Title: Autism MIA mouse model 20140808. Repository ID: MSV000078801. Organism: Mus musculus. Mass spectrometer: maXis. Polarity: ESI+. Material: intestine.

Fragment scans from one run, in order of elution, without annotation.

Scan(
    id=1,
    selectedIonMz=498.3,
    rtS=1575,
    mass_to_charge=[133.1,150.2,155.0,175.1,199.1,213.2,381.4,431.6,459.3,462.3,464.3,464.6,465.3,482.3],
    height=[4922,2666,2820,3025,4050,4255,2974,2769,2769,5845,10000,2717,4102,3025]
)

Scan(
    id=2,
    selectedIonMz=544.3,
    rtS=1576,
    mass_to_charge=[240.0,330.5,390.4,438.1,463.2,481.2,498.5,499.0,501.2,507.5,508.0,511.3,542.2,544.3],
    height=[2766,2712,2925,2874,2659,2712,9204,5000,5532,10000,3032,3245,2659,5161]
)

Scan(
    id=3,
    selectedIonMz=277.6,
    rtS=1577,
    mass_to_charge=[154.0,163.4,171.5,183.9,198.9,221.6,228.6,231.4,235.0,254.6,255.0,268.6,269.1,277.6],
    height=[3140,3140,2966,3315,3547,3433,3257,3198,3140,3198,3372,10000,6108,3782]
)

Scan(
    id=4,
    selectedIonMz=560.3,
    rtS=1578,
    mass_to_charge=[250.1,337.2,462.5,502.5,506.2,515.8,522.2,522.2,536.2,554.3,556.2,557.2,558.2,560.3],
    height=[665,543,496,534,618,515,880,534,543,590,665,1199,1283,10000]
)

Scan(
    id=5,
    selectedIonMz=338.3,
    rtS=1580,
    mass_to_charge=[141.1,244.3,250.6,268.6,271.4,296.6,305.6,306.9,307.6,314.6,323.6,328.6,329.1,338.3],
    height=[1936,1876,1730,1790,1907,2786,5923,1730,2317,10000,3752,3459,2317,9150]
)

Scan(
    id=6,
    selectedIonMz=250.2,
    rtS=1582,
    mass_to_charge=[53.4,116.0,126.0,135.0,149.0,173.9,184.4,192.4,197.0,221.4,234.9,238.9,250.2,250.2],
    height=[1460,1305,1770,1553,1366,1740,1522,1583,1583,1583,2546,1305,10000,1646]
)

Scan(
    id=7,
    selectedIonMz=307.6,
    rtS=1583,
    mass_to_charge=[187.1,192.6,225.6,234.6,241.1,244.1,259.6,261.1,268.6,269.6,276.6,277.6,289.1,307.6],
    height=[4922,5000,5552,4604,4604,5156,10000,5396,8647,8252,4922,7539,8096,6348]
)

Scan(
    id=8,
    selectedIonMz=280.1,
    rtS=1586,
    mass_to_charge=[159.1,185.1,186.1,214.6,215.6,220.6,223.0,227.2,239.2,261.6,268.6,269.1,269.6,277.6],
    height=[1783,2118,2424,1755,1616,1616,2007,2257,1978,2869,10000,2424,2563,2786]
)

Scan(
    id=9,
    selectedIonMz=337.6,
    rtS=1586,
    mass_to_charge=[268.6,287.6,305.6,307.6,308.6,313.1,314.6,319.6,323.6,325.6,326.1,328.6,333.1,337.6],
    height=[2264,2856,3638,2480,2426,1725,3933,2693,2561,3235,2048,10000,1698,4392]
)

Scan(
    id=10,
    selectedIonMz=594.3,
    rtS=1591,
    mass_to_charge=[227.2,337.3,355.8,462.1,462.3,462.3,500.2,533.7,540.2,547.2,554.2,560.3,561.3,594.3],
    height=[2783,3813,3711,2937,5981,4434,2886,2834,3455,3455,10000,6084,4277,3608]
)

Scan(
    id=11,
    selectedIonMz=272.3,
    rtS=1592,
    mass_to_charge=[143.1,208.0,227.6,240.4,240.6,259.6,261.6,262.1,264.1,268.6,272.1,272.3,272.3,272.3],
    height=[2384,1461,1666,1589,1512,1589,3743,1615,1410,1461,1897,7334,10000,1641]
)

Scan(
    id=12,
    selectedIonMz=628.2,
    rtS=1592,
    mass_to_charge=[274.7,411.0,554.3,555.3,559.4,560.3,560.3,561.3,562.3,562.5,563.2,563.7,601.7,628.3],
    height=[2686,2537,5820,2339,2289,10000,2537,6567,4180,2289,2388,2339,2289,5273]
)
